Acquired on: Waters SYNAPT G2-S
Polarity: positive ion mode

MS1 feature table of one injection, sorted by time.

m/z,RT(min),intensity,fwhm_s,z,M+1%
383.262,9.30,2.2e2,11,-,-
175.070,9.30,2.2e2,11,-,-
140.062,9.30,1.7e2,19,-,-
429.246,9.32,2.1e2,16,-,-
172.127,9.32,2.0e2,11,-,-
158.955,9.32,2.0e2,19,-,-
179.102,9.32,1.7e2,24,-,-
165.985,9.32,1.7e2,7,-,-
247.892,9.32,1.0e2,9,-,-
116.969,9.33,2.7e2,9,-,-
350.260,9.33,2.4e2,13,-,-
171.146,9.33,2.4e2,9,-,-
145.029,9.33,2.0e2,23,-,-
181.117,9.33,1.8e2,10,-,-
126.953,9.33,1.6e2,20,-,-
193.118,9.33,1.3e2,10,-,-
351.239,9.35,3.0e2,4,-,-
357.177,9.35,2.6e2,13,-,-
215.044,9.35,2.3e2,4,-,-
317.050,9.35,2.3e2,31,-,-
235.127,9.35,1.9e2,37,-,-
209.923,9.35,1.6e2,20,-,-
169.081,9.35,1.5e2,6,-,-
251.160,9.35,1.4e2,8,-,-
184.880,9.36,4.3e2,43,-,-
284.960,9.36,4.2e2,9,-,-
99.505,9.36,3.1e2,16,-,-
181.927,9.36,2.4e2,27,-,-
269.100,9.36,2.2e2,9,-,-
275.114,9.38,2.6e2,9,-,-
101.052,9.38,2.3e2,7,-,-
109.094,9.38,1.2e2,14,-,-
253.139,9.38,1.1e2,15,-,-
290.858,9.40,2.3e2,9,-,-
265.178,9.40,1.3e2,19,-,-
161.128,9.40,1.2e2,12,-,-
275.888,9.40,1.1e2,13,-,-
285.166,9.43,2.9e2,10,-,-
138.982,9.43,2.4e2,22,-,-
197.125,9.43,2.2e2,11,-,-
191.103,9.43,1.9e2,8,-,-
112.960,9.43,1.7e2,32,-,-
114.964,9.46,3.1e2,15,-,-
172.166,9.46,2.3e2,9,-,-
219.051,9.46,2.2e2,24,-,-
135.986,9.46,1.7e2,11,-,-
125.100,9.46,1.3e2,13,-,-
225.107,9.46,1.3e2,10,-,-
140.989,9.51,3.2e2,12,-,-
315.180,9.51,3.0e2,13,-,-
261.143,9.51,2.2e2,14,-,-
399.202,9.51,1.8e2,9,-,-
149.053,9.51,1.6e2,8,-,-
233.112,9.53,3.5e2,13,-,-
271.150,9.53,2.2e2,15,-,-
236.935,9.53,1.6e2,14,-,-
179.057,9.53,1.4e2,11,-,-
237.109,9.53,1.1e2,12,-,-
323.082,9.55,2.5e2,12,-,-
331.210,9.55,1.8e2,9,-,-
194.113,9.57,3.6e2,46,-,-
143.952,9.57,2.6e2,32,-,-
143.975,9.57,2.4e2,15,-,-
299.146,9.57,2.3e2,9,-,-
207.170,9.59,1.4e2,12,-,-
159.074,9.64,3.4e2,20,-,-
221.151,9.64,2.2e2,24,-,-
540.220,9.70,4.3e2,15,-,-
95.078,9.70,3.9e2,13,-,-
394.142,9.70,3.9e2,10,-,-
107.078,9.70,3.9e2,18,-,-
119.079,9.70,3.9e2,18,-,-
537.252,9.70,3.7e2,10,-,-
149.126,9.70,3.4e2,27,-,-
117.063,9.70,3.4e2,13,-,-
135.074,9.70,3.0e2,22,-,-
81.062,9.70,2.9e2,15,-,-
461.180,9.70,2.7e2,11,-,-
621.219,9.74,4.1e2,11,-,-
163.105,9.74,2.2e2,15,-,-
149.017,9.74,2.0e2,18,-,-
130.960,9.83,3.4e2,13,-,-
171.143,9.83,2.2e2,36,-,-
284.237,9.83,2.1e2,21,-,-
219.050,9.83,1.8e2,9,-,-
111.085,9.83,1.4e2,15,-,-
209.110,9.87,3.2e2,23,-,-
93.062,9.87,1.5e2,15,-,-
343.177,9.92,4.3e2,18,-,-
397.166,9.92,3.1e2,15,-,-
351.257,9.92,2.7e2,19,-,-
138.983,9.92,1.9e2,19,-,-
100.503,9.94,3.2e2,12,-,-
157.078,9.94,3.0e2,34,-,-
190.929,9.94,2.9e2,25,-,-
137.089,9.94,1.6e2,10,-,-
558.229,9.94,1.3e2,10,-,-
153.120,9.94,1.3e2,13,-,-
83.077,9.94,1.2e2,13,-,-
453.222,9.94,1.1e2,8,-,-
